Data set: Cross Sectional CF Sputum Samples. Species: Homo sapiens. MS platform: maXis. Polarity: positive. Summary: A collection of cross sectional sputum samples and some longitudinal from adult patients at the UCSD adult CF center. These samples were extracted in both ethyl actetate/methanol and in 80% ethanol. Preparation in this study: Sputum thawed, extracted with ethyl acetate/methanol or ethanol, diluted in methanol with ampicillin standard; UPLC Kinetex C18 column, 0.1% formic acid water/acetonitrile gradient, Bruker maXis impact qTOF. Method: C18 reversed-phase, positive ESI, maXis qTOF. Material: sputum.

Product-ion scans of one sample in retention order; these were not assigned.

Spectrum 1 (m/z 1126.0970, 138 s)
MZ 205.0762 INT 1000; MZ 188.0474 INT 774; MZ 206.0755 INT 278; MZ 922.0038 INT 249; MZ 189.0540 INT 172; MZ 923.0197 INT 161; MZ 277.0983 INT 149; MZ 146.0367 INT 138; MZ 343.0569 INT 131; MZ 127.9832 INT 129

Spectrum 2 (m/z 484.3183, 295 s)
MZ 484.3173 INT 1000; MZ 343.0461 INT 115; MZ 191.0538 INT 109; MZ 423.2164 INT 107; MZ 140.0396 INT 102; MZ 195.0900 INT 102; MZ 111.0612 INT 99; MZ 129.0721 INT 99; MZ 247.0784 INT 99; MZ 267.1161 INT 95

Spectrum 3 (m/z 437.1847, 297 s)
MZ 437.1853 INT 1000; MZ 307.9724 INT 129; MZ 351.3692 INT 129; MZ 120.0544 INT 116; MZ 231.0980 INT 116; MZ 246.8844 INT 116; MZ 321.2729 INT 116; MZ 93.0139 INT 114; MZ 130.0588 INT 110; MZ 251.0787 INT 110

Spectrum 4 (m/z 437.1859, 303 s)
MZ 437.1853 INT 1000; MZ 303.1047 INT 153; MZ 304.1046 INT 57; MZ 158.0676 INT 45; MZ 435.3292 INT 45; MZ 169.0227 INT 44; MZ 183.0809 INT 43; MZ 98.9497 INT 42; MZ 166.0477 INT 40; MZ 124.9688 INT 39

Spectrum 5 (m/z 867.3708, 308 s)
MZ 453.1614 INT 1000; MZ 454.1651 INT 265; MZ 311.2423 INT 108; MZ 455.1634 INT 86; MZ 437.1793 INT 58; MZ 312.2519 INT 57; MZ 456.1628 INT 35; MZ 453.2438 INT 32; MZ 438.1808 INT 31; MZ 448.2997 INT 27

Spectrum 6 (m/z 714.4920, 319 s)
MZ 282.2635 INT 1000; MZ 283.2672 INT 211; MZ 300.2758 INT 109; MZ 252.2536 INT 75; MZ 284.2711 INT 68; MZ 542.3080 INT 48; MZ 301.2790 INT 47; MZ 184.0498 INT 45; MZ 211.1822 INT 43; MZ 438.1784 INT 33

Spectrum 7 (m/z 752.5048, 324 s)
MZ 337.0917 INT 1000; MZ 437.1846 INT 543; MZ 438.1881 INT 334; MZ 542.3130 INT 310; MZ 338.2896 INT 220; MZ 338.0999 INT 203; MZ 184.0519 INT 191; MZ 339.0975 INT 149; MZ 86.0583 INT 130; MZ 483.2436 INT 127

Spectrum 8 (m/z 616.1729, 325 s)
MZ 616.1723 INT 1000; MZ 557.1594 INT 354; MZ 614.1724 INT 227; MZ 558.1625 INT 154; MZ 559.1686 INT 151; MZ 285.1514 INT 105; MZ 437.1840 INT 104; MZ 384.8223 INT 102; MZ 361.2686 INT 94; MZ 558.2565 INT 94

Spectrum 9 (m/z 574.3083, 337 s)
MZ 389.2937 INT 1000; MZ 184.0499 INT 442; MZ 390.2955 INT 420; MZ 149.1049 INT 209; MZ 79.0161 INT 160; MZ 107.0162 INT 132; MZ 147.0523 INT 126; MZ 137.0298 INT 125; MZ 172.9902 INT 125; MZ 187.1243 INT 121

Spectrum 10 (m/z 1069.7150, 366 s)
MZ 546.3461 INT 1000; MZ 104.0733 INT 333; MZ 725.5564 INT 313; MZ 547.3500 INT 272; MZ 1069.7112 INT 226; MZ 184.0516 INT 219; MZ 140.0381 INT 197; MZ 487.2679 INT 190; MZ 550.3817 INT 151; MZ 768.5875 INT 126

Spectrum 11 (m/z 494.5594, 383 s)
MZ 494.5590 INT 1000; MZ 320.3170 INT 116; MZ 338.3294 INT 68; MZ 321.3237 INT 60; MZ 367.8582 INT 35; MZ 492.5341 INT 34; MZ 122.0299 INT 33; MZ 242.2671 INT 33; MZ 85.0649 INT 32; MZ 184.0477 INT 32

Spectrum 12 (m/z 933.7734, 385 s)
MZ 599.4984 INT 1000; MZ 879.7397 INT 773; MZ 880.7490 INT 506; MZ 600.5023 INT 336; MZ 881.7505 INT 330; MZ 243.1908 INT 316; MZ 601.5112 INT 310; MZ 261.2130 INT 267; MZ 543.4712 INT 211; MZ 525.4467 INT 194
